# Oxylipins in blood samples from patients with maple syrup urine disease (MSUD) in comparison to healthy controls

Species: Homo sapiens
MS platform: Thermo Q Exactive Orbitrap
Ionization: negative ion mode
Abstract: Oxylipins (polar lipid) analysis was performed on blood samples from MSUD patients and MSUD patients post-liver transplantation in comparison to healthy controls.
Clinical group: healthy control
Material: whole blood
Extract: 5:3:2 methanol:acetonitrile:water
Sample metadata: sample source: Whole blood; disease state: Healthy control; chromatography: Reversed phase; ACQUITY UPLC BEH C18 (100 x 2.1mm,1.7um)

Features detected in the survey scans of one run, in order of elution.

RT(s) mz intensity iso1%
129 200.092 9.2e4 -
129 208.061 8.1e4 -
129 483.912 7.5e4 -
129 156.102 6.7e4 -
129 182.045 5.6e4 -
129 183.102 3.7e5 14
129 211.046 3.6e5 -
129 165.040 2.5e5 -
129 273.044 8.3e4 -
129 361.971 7.3e4 -
129 165.091 6.9e4 -
129 269.151 6.8e4 -
129 403.234 6.1e4 -
129 212.979 5.2e4 -
130 693.868 3.5e5 75
130 222.077 1.1e5 -
130 696.281 6.3e4 -
130 190.087 5.7e4 -
130 580.253 1.4e5 30
130 720.303 9.9e4 -
130 608.249 9.4e4 59
130 678.209 8.8e4 -
130 167.107 6.5e4 -
130 698.297 5.9e4 -
130 238.077 4.7e5 -
130 541.266 4.7e5 28
130 173.117 2.5e5 -
130 381.107 2.2e5 -
130 135.044 8.5e4 -
130 624.243 6.3e4 -
130 602.194 6.3e4 -
130 534.249 5.5e4 -
130 662.214 5.4e4 -
130 632.248 5.2e4 -
130 606.234 5.1e4 -
130 315.145 5.0e4 -
131 500.208 1.6e5 -
131 280.097 7.8e4 -
131 371.078 5.7e4 -
131 375.120 5.5e4 -
131 331.130 5.1e5 19
131 155.070 1.5e5 -
131 626.259 7.6e4 -
131 288.128 7.1e4 -
131 234.077 6.5e4 -
131 285.135 5.5e4 -
131 229.108 2.0e5 -
131 238.579 1.2e5 -
131 399.117 1.1e5 -
131 135.049 9.2e4 -
131 150.946 8.5e4 -
131 259.119 6.8e4 -
131 154.989 5.8e4 -
131 426.162 5.2e4 -
132 377.136 1.8e5 -
132 672.282 1.3e5 -
132 610.190 1.2e5 74
132 490.223 1.0e5 -
132 423.203 9.8e4 -
132 301.166 9.3e4 -
132 704.308 8.5e4 -
132 502.223 8.4e4 -
132 453.213 8.1e4 -
132 781.252 5.3e4 -
132 387.185 2.6e5 24
132 502.187 2.1e5 30
132 488.207 1.6e5 -
132 524.299 1.5e5 -
132 138.018 1.3e5 -
132 401.218 1.3e5 -
132 425.219 1.2e5 -
132 630.271 9.8e4 -
132 560.228 9.5e4 -
132 572.229 8.0e4 -
132 588.259 6.7e4 -
132 479.250 6.5e4 -
132 413.201 5.5e4 -
132 222.932 5.1e4 -
132 377.921 1.8e5 -
132 411.118 1.1e5 -
132 299.150 7.8e4 -
132 490.187 6.8e4 -
132 115.075 5.6e4 -
133 246.075 1.1e5 -
133 149.060 1.0e5 -
133 299.104 8.1e4 -
133 198.040 6.6e4 -
133 448.157 6.4e4 -
133 460.213 6.2e4 -
133 444.181 8.0e4 -
134 214.144 1.6e5 -
134 385.170 2.7e5 19
134 462.178 2.4e5 26
134 239.587 8.6e4 -
134 301.120 5.6e4 -
134 539.250 4.4e5 30
134 223.028 3.2e5 -
134 574.242 1.4e5 -
134 283.119 8.4e4 -
134 275.150 8.0e4 -
135 199.097 4.1e5 12
135 566.274 1.3e5 -
135 359.990 9.2e4 -
135 241.039 8.4e4 -
135 153.091 8.4e4 -
135 431.229 7.5e4 -
135 253.108 6.8e4 -
135 410.227 6.1e4 -
135 203.128 5.8e4 -
135 673.285 5.4e4 -
135 225.069 5.2e4 -
135 239.085 3.3e5 -
135 155.107 2.1e5 -
135 243.033 2.0e5 -
135 268.083 1.5e5 -
135 554.217 1.2e5 -
135 241.108 1.1e5 -
135 127.075 9.4e4 -
135 127.039 7.9e4 -
135 224.027 6.8e4 -
135 236.009 5.7e4 -
135 371.078 5.0e4 -
136 381.107 2.1e5 -
136 435.200 1.0e5 -
136 527.287 7.9e4 -
136 496.094 4.4e5 28
136 160.975 1.9e5 -
136 482.078 1.6e5 -
136 484.075 9.7e4 -
136 552.201 7.5e4 -
137 385.224 4.3e5 -
137 409.224 2.6e5 -
137 674.297 1.5e5 41
137 199.133 1.3e5 -
137 246.038 1.1e5 -
137 602.193 1.1e5 -
137 470.195 9.8e4 -
137 473.651 6.8e4 -
137 331.177 6.7e4 -
137 610.300 6.4e4 -
137 718.324 6.4e4 -
137 269.140 6.1e4 -
137 610.265 5.7e4 -
137 185.118 4.0e5 12
137 243.124 2.8e5 14
137 525.271 1.6e5 -
137 133.065 1.0e5 -
137 172.105 7.6e4 -
137 542.215 7.5e4 -
137 308.009 6.2e4 -
138 225.059 5.3e4 -
138 213.074 4.4e5 -
138 474.192 2.8e5 27
138 275.045 1.8e5 -
138 203.045 1.4e5 -
138 343.213 1.1e5 -
138 411.185 1.1e5 -
138 345.146 7.9e4 -
138 259.067 7.8e4 -
139 143.107 4.2e5 9
139 352.086 6.2e4 -
139 224.056 5.4e4 -
139 237.077 8.2e4 -
139 255.085 7.6e4 -
139 193.086 5.3e4 -
139 446.197 4.3e5 22
139 239.092 1.4e5 -
139 405.192 1.3e5 -
139 458.197 9.5e4 -
139 541.266 9.3e4 -
139 590.274 9.0e4 -
139 427.180 8.4e4 -
139 654.270 6.7e4 -
139 339.229 6.6e4 -
139 464.207 5.5e4 -
140 188.071 1.2e5 -
140 480.178 1.0e5 -
140 468.179 5.1e4 -
140 586.198 6.8e4 -
140 463.255 2.7e5 26
140 415.216 7.6e4 -
140 256.059 6.8e4 -
140 592.255 5.3e4 -
141 614.332 2.9e5 30
141 612.316 9.4e4 -
141 203.128 8.2e4 -
141 592.290 7.8e4 -
141 514.285 6.8e4 -
141 508.232 6.8e4 -
141 329.115 2.1e5 -
141 160.975 1.8e5 -
141 130.065 1.7e5 -
141 460.213 1.4e5 -
141 211.097 1.1e5 -
141 167.107 8.9e4 -
141 610.692 6.0e4 -
141 407.208 4.4e5 24
141 526.278 1.8e5 34
141 483.261 9.1e4 -
141 375.156 7.9e4 -
